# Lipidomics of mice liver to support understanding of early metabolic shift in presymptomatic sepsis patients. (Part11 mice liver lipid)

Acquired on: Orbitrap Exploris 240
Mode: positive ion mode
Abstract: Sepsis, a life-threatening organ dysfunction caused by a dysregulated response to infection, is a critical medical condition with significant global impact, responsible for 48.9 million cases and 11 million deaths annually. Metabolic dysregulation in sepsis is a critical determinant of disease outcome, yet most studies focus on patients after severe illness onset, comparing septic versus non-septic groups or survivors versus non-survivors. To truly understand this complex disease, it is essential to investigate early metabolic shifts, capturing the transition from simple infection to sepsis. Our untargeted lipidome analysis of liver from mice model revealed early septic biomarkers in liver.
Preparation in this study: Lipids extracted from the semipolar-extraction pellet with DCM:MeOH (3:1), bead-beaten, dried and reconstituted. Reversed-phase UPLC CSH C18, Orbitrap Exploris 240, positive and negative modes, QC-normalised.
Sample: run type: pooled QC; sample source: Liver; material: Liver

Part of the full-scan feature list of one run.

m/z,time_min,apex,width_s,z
770.061,7.66,4.5e6,5,-
842.521,7.66,3.9e6,12,-
820.275,7.66,2.1e6,7,-
812.039,7.66,1.5e6,7,-
781.055,7.67,3.2e6,5,-
1183.831,7.67,1.0e6,7,-
818.276,7.68,2.4e6,8,-
848.543,7.68,2.2e6,6,1
745.259,7.68,1.8e6,10,-
1182.332,7.68,1.8e6,3,1
781.188,7.68,1.6e6,5,-
798.162,7.68,1.1e6,5,-
1206.827,7.68,9.2e5,4,-
711.206,7.68,7.9e5,3,-
819.283,7.69,2.1e6,8,-
690.509,7.69,1.1e6,9,-
768.553,7.69,8.7e5,6,-
821.281,7.69,7.3e5,6,-
794.062,7.70,8.9e5,11,-
1195.337,7.70,7.4e5,5,2
1172.342,7.70,7.2e5,3,-
838.512,7.70,6.9e5,5,-
878.521,7.70,5.2e5,4,-
797.161,7.71,1.6e6,7,-
914.528,7.71,1.0e6,8,-
804.555,7.71,9.1e5,16,-
1169.834,7.71,8.3e5,3,-
910.217,7.71,6.0e5,6,-
800.165,7.71,4.1e5,3,-
224.128,7.72,1.1e6,18,-
865.532,7.72,8.0e5,12,-
942.532,7.72,6.8e5,6,-
783.068,7.72,6.0e5,5,-
805.555,7.74,5.9e5,12,-
1209.347,7.74,4.5e5,6,-
686.219,7.75,2.1e6,12,1
1074.284,7.75,6.3e5,9,-
908.305,7.77,5.7e5,3,-
911.215,7.77,4.1e5,4,-
868.539,7.78,1.0e6,15,-
